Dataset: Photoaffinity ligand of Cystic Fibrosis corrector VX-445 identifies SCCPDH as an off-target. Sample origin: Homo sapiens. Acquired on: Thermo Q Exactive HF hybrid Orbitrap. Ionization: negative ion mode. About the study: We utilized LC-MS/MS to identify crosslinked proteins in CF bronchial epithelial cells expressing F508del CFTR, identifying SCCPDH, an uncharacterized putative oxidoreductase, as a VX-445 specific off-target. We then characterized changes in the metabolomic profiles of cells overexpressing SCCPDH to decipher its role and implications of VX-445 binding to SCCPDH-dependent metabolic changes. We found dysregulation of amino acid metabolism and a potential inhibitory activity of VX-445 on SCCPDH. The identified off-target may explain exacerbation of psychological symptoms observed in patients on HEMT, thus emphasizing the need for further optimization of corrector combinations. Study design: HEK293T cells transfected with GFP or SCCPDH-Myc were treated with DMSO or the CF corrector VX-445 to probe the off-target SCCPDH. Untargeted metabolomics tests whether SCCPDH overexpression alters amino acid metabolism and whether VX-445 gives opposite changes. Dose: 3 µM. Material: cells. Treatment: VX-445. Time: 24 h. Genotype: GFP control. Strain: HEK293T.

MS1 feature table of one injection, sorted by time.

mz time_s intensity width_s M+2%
138.984 440 7.7e4 4 -
237.109 440 7.3e4 5 -
259.982 440 2.8e4 7 -
207.947 440 2.7e4 11 -
202.997 440 9.0e4 13 -
245.095 440 6.3e4 4 -
256.985 440 4.1e4 6 -
217.013 440 2.8e4 12 -
114.933 440 2.7e4 14 -
334.998 440 2.3e4 13 -
275.065 440 2.3e4 6 -
96.970 440 1.4e5 14 -
235.003 440 4.0e4 13 -
162.998 440 2.3e4 13 -
437.023 440 2.3e4 14 -
173.093 441 1.6e5 5 -
304.079 441 7.1e4 4 -
91.030 441 2.5e4 62 -
401.005 441 2.3e4 15 -
317.007 441 3.2e4 14 -
903.466 441 5.3e4 6 -
301.102 442 3.8e4 4 -
323.084 442 2.4e4 5 -
903.968 442 5.0e4 6 -
358.136 442 1.7e5 5 -
239.077 442 5.2e4 6 -
116.071 443 3.4e4 6 -
188.981 443 3.4e4 15 -
305.023 443 2.3e4 13 -
142.050 443 4.7e4 6 -
130.992 443 3.3e4 16 -
203.103 443 3.0e4 7 -
302.073 444 8.2e4 6 -
275.054 444 1.7e5 6 31
220.988 444 3.3e4 14 -
146.987 445 3.0e4 15 -
299.016 445 2.7e4 14 -
186.038 445 1.8e5 13 -
232.932 445 6.1e4 13 -
241.010 445 3.7e4 13 -
349.013 445 2.8e4 15 -
182.043 445 2.6e4 6 -
180.989 445 2.4e4 15 -
194.905 445 2.4e4 7 -
187.941 445 1.4e5 12 -
144.991 445 4.2e4 14 -
229.937 445 3.1e4 12 -
74.025 445 2.4e5 1 -
243.099 445 1.8e5 4 -
135.029 445 1.6e5 11 -
260.958 445 1.2e5 4 -
115.003 445 7.5e4 12 -
252.994 445 2.8e4 13 -
194.988 445 2.7e4 6 -
214.952 445 2.3e4 4 -
170.990 446 2.5e5 13 -
390.871 446 2.5e4 14 -
94.995 446 4.6e4 20 -
74.025 446 2.2e5 3 -
127.000 446 2.9e4 13 -
128.035 446 2.5e4 8 -
106.041 447 5.9e4 1 -
112.040 447 3.3e4 5 -
285.001 447 3.3e4 13 -
191.019 447 3.2e4 12 -
190.017 447 2.6e4 6 -
138.984 447 1.3e5 11 -
219.955 447 3.8e4 6 -
374.094 447 3.2e4 4 -
347.075 447 3.0e4 4 -
321.049 448 6.8e4 5 -
372.974 448 2.4e4 11 -
410.032 448 5.6e4 8 -
110.024 448 3.9e4 7 -
364.027 449 3.4e4 7 -
240.051 449 7.2e4 6 -
440.021 450 2.3e4 10 -
419.988 450 3.2e4 7 -
106.040 451 4.2e4 1 -
663.116 451 3.0e4 6 -
194.012 451 3.7e4 4 -
290.088 453 3.7e4 7 -
211.001 454 3.4e4 5 -
229.083 456 2.7e4 5 -
146.965 461 5.2e4 9 -
133.014 462 2.3e5 3 -
387.115 462 4.5e4 4 -
213.049 463 1.2e5 3 -
135.029 463 8.8e4 2 -
203.020 463 2.4e4 3 -
230.039 464 4.3e4 3 -
265.021 464 4.0e4 3 -
381.100 464 2.6e4 3 -
487.178 464 3.4e4 3 -
313.113 464 1.5e5 2 -
331.995 464 3.8e4 3 -
481.164 464 2.3e4 2 -
432.059 464 2.3e4 3 -
135.029 465 1.0e5 5 -
291.131 465 5.1e4 3 -
138.984 465 1.5e5 1 -
96.970 465 1.8e5 7 -
336.079 465 6.1e4 2 -
109.040 465 4.6e4 18 -
101.072 465 3.1e4 6 -
231.023 465 2.8e4 3 -
164.038 465 2.5e4 5 -
491.096 465 2.3e4 3 -
292.115 465 2.3e4 4 -
314.097 466 1.5e5 3 -
115.003 466 5.3e4 16 -
488.162 466 4.0e4 3 -
134.017 466 3.4e4 5 -
201.088 466 3.0e4 4 -
359.045 467 4.7e4 9 -
346.034 467 4.1e4 4 -
287.987 467 2.4e4 10 -
435.040 467 4.6e4 7 -
338.026 467 4.6e4 9 -
100.933 467 1.4e5 1 -
202.997 467 5.6e4 4 -
94.995 467 5.1e4 3 -
128.996 467 2.4e4 11 -
285.000 468 4.0e4 7 -
232.932 468 2.9e4 16 -
168.027 468 6.9e4 11 -
506.098 468 3.9e4 7 -
452.171 468 3.7e4 4 -
334.997 468 2.7e4 11 -
349.013 468 2.8e4 6 -
129.019 469 4.1e4 6 -
367.004 469 3.0e4 12 -
299.016 469 2.5e4 8 -
168.990 469 2.4e5 4 -
118.050 469 1.3e5 7 -
170.990 469 1.3e5 10 -
191.019 469 1.2e5 8 -
185.006 469 5.2e4 6 -
214.033 469 4.6e4 10 -
235.003 469 3.9e4 9 -
188.981 469 3.8e4 7 -
399.010 469 2.7e4 9 -
147.042 469 9.7e4 5 -
153.000 469 4.6e4 7 -
267.010 469 3.8e4 8 -
515.045 469 3.1e4 6 -
246.971 469 2.8e4 7 -
183.970 469 1.3e5 7 -
293.099 469 1.3e5 6 -
316.044 469 5.3e4 6 -
245.971 470 2.2e5 7 -
346.010 470 9.5e4 6 -
266.005 470 9.4e4 9 -
244.023 470 6.2e4 6 -
349.019 470 6.1e4 6 -
331.046 470 5.2e4 7 -
420.199 470 4.4e4 5 -
317.007 470 3.6e4 8 -
372.996 470 2.2e4 5 -
347.018 470 9.8e4 6 -
484.116 470 5.7e4 6 -
220.988 470 4.3e4 8 -
130.039 470 3.0e4 6 -
331.055 470 2.4e4 7 -
516.053 470 2.4e4 4 -
511.079 470 2.4e4 6 -
142.992 470 2.3e4 2 -
120.993 470 2.3e4 4 -
74.025 470 5.5e4 6 -
252.994 470 3.3e4 8 -
391.001 470 2.7e4 2 -
100.933 470 1.5e5 3 -
78.959 470 1.3e5 8 -
369.000 470 5.9e4 8 -
371.001 470 3.6e4 8 -
101.024 470 2.5e4 6 -
276.992 470 2.4e4 3 -
286.974 471 1.1e5 9 -
538.036 471 2.7e4 4 -
343.995 471 3.4e4 6 -
247.047 471 3.1e4 4 -
118.917 471 2.9e4 7 -
201.981 471 3.3e4 8 -
445.032 471 2.4e4 4 -
268.916 471 2.4e4 3 -
187.941 472 5.4e4 17 -
414.078 472 6.3e4 4 -
78.959 472 1.2e5 10 -
436.060 472 2.7e4 4 -
344.968 472 2.3e4 4 -
112.985 473 2.2e5 2 -
231.931 473 2.0e5 18 -
100.933 473 1.3e5 21 -
231.023 474 3.1e4 6 -
112.985 474 2.3e5 2 -
117.928 474 2.7e4 22 -
236.015 474 2.5e4 12 -
403.149 475 4.2e4 5 -
131.045 477 1.8e5 4 -
94.995 477 3.0e4 21 -
242.080 477 2.4e5 5 -
217.083 477 3.5e4 4 -
354.073 478 2.7e4 6 -
370.088 478 4.2e4 6 -
213.017 479 3.0e4 6 -
88.040 479 2.6e4 5 -
195.008 480 9.5e4 5 -
106.041 480 4.1e4 4 -
359.169 482 2.6e4 4 -
146.965 484 5.8e4 9 -
383.115 486 4.0e4 6 -
131.082 487 1.1e5 5 -
174.088 487 9.3e4 5 -
378.098 487 7.1e4 5 -
203.067 488 2.9e4 6 -
134.865 489 2.3e4 16 -
132.867 489 6.5e4 17 -
134.864 489 3.7e4 16 -
154.027 490 2.5e4 9 -
238.994 490 5.2e4 3 -
282.036 491 3.2e4 3 -
343.020 491 6.6e4 3 -
386.062 491 4.8e4 3 -
270.932 492 3.6e4 8 -
543.115 492 2.4e4 2 -
500.073 492 4.0e4 2 -
131.045 492 2.3e4 10 -
138.984 492 1.1e5 3 -
521.133 493 1.8e5 5 5
78.959 494 8.3e4 2 -
686.143 495 4.2e4 7 -
463.022 495 2.7e4 14 -
479.094 495 7.8e4 7 -
285.001 495 4.7e4 12 -
334.997 495 2.9e4 11 -
112.985 495 2.0e5 3 -
191.019 495 1.6e5 3 -
325.991 495 2.4e4 8 -
615.156 495 9.0e4 6 -
381.019 495 3.0e4 12 -
138.984 496 1.8e5 3 -
920.247 496 4.8e4 4 -
191.019 496 1.9e5 1 -
306.090 496 6.3e4 7 -
273.092 496 3.4e4 5 -
305.979 496 3.2e4 6 -
431.016 496 3.2e4 10 -
942.228 496 2.6e4 5 -
317.007 496 3.8e4 13 -
480.086 496 3.1e4 7 -
231.931 497 2.2e5 17 -
161.045 497 1.6e5 2 -
476.075 497 4.0e4 6 -
232.932 497 2.9e4 16 -
272.089 497 2.4e5 7 -
635.143 497 1.4e5 7 -
495.029 497 2.3e4 9 -
307.075 497 1.7e5 7 -
406.002 497 1.7e5 6 -
78.959 497 1.5e5 2 -
187.941 497 5.5e4 18 -
225.067 497 4.1e4 1 -
254.078 497 3.9e4 6 -
191.019 497 2.2e5 6 -
76.521 497 6.5e4 7 -
447.004 497 4.9e4 6 -
399.010 497 2.7e4 12 -
154.992 497 2.3e4 5 -
138.984 498 2.3e5 3 -
404.053 498 1.0e5 6 -
202.997 498 6.7e4 12 -
90.010 498 5.9e4 251 -
636.147 498 4.2e4 5 -
146.987 498 3.0e4 13 -
228.996 498 2.7e4 7 -
383.015 498 2.4e4 8 -
302.052 498 1.4e5 4 -
76.521 498 1.3e5 7 -
288.066 498 6.0e4 7 -
168.981 498 4.9e4 9 -
390.029 498 3.2e4 8 -
354.994 498 2.4e4 4 -
254.990 498 2.3e4 2 -
278.981 498 6.8e4 5 -
118.050 498 6.6e4 6 -
235.003 498 5.3e4 10 -
267.010 498 4.6e4 12 -
330.054 498 3.5e4 4 -
367.003 498 2.9e4 8 -
93.009 498 2.8e4 19 -
455.014 498 2.8e4 4 -
657.126 498 2.6e4 3 -
700.158 499 6.3e4 3 -
94.995 499 5.1e4 3 -
261.003 499 5.0e4 4 -
666.073 499 4.4e4 5 -
252.994 499 3.7e4 12 -
152.996 499 3.5e4 4 -
141.018 499 3.2e4 2 -
311.000 499 2.7e4 6 -
236.999 499 2.2e4 5 -
138.984 499 2.4e5 1 -
351.070 499 7.7e4 4 -
125.024 499 6.5e4 5 -
185.006 499 4.4e4 9 -
349.013 499 4.4e4 10 -
99.009 499 3.0e4 6 -
333.018 499 2.8e4 4 -
413.025 499 2.8e4 5 -
331.022 499 2.8e4 6 -
573.261 499 2.7e4 5 -
361.996 499 2.7e4 4 -
384.994 499 2.4e4 8 -
201.001 499 2.3e4 10 -
449.007 499 2.3e4 12 -
153.000 499 8.9e4 7 -
117.928 499 6.9e4 6 -
167.997 499 6.8e4 3 -
211.006 499 3.5e4 7 -
323.014 499 3.3e4 13 -
188.981 499 3.3e4 14 -
147.049 499 3.0e4 5 -
652.212 499 2.8e4 4 -
459.011 499 2.7e4 5 -
78.959 499 2.1e5 3 -
87.009 499 1.2e5 5 -
277.033 499 1.0e5 4 -
102.056 499 7.5e4 3 -
168.990 499 6.1e4 5 -
172.009 499 4.9e4 6 -
667.080 499 3.4e4 7 -
343.006 499 2.9e4 3 -
426.036 499 2.6e4 4 -
387.026 499 2.5e4 8 -
319.002 499 2.4e4 11 -
344.032 499 2.4e4 5 -
228.069 499 2.3e4 3 -
249.055 500 7.2e4 3 -
359.996 500 5.6e4 6 -
145.061 500 4.5e4 4 -
396.046 500 4.1e4 4 -
114.933 500 3.7e4 6 -
120.993 500 3.3e4 7 -
159.077 500 3.0e4 4 -
249.019 500 2.7e4 4 -
547.022 500 2.6e4 3 -
291.049 500 2.6e4 4 -
526.120 500 1.8e5 3 -
175.072 500 9.4e4 4 -
367.105 500 9.2e4 5 -
675.123 500 4.6e4 3 -
110.984 500 3.3e4 4 -
277.973 500 3.3e4 4 -
141.019 500 3.1e4 3 -
412.031 500 2.3e4 3 -
247.093 500 4.9e4 3 -
220.988 500 4.0e4 12 -
273.979 500 3.9e4 4 -
99.926 500 3.5e4 8 -
351.009 500 2.9e4 6 -
86.516 500 2.3e4 4 -
138.984 500 2.3e5 3 -
572.258 500 9.2e4 4 -
190.928 500 5.6e4 18 -
146.938 500 4.2e4 19 -
697.105 500 3.6e4 3 -
217.013 500 2.8e4 8 -
302.991 500 2.5e4 8 -
418.183 501 2.0e5 4 -
185.056 501 9.5e4 4 -
229.083 501 9.1e4 4 -
193.035 501 6.1e4 4 -
445.981 501 4.4e4 4 -
366.109 501 2.8e4 4 -
715.102 501 2.8e4 3 -
174.955 501 1.4e5 31 -
135.029 501 9.6e4 8 -
347.053 501 7.3e4 4 -
115.003 501 7.0e4 9 -
308.099 501 5.5e4 5 -
424.032 501 5.2e4 3 -
482.031 501 3.3e4 3 -
598.248 501 3.2e4 3 -
536.096 501 3.0e4 3 -
414.043 501 1.3e5 4 -
114.055 501 8.7e4 4 -
444.033 501 3.7e4 4 -
390.871 501 2.5e4 4 -
299.016 501 4.0e4 10 -
409.067 501 2.5e4 5 -
216.099 502 5.7e4 3 -
693.120 502 3.5e4 4 -
201.135 502 3.1e4 6 -
293.082 502 1.3e5 4 -
233.078 502 1.3e5 4 -
195.051 502 5.1e4 15 -
242.052 502 8.5e4 5 -
94.995 503 3.8e4 11 -
152.996 503 2.5e4 9 -
529.122 503 4.6e4 5 -
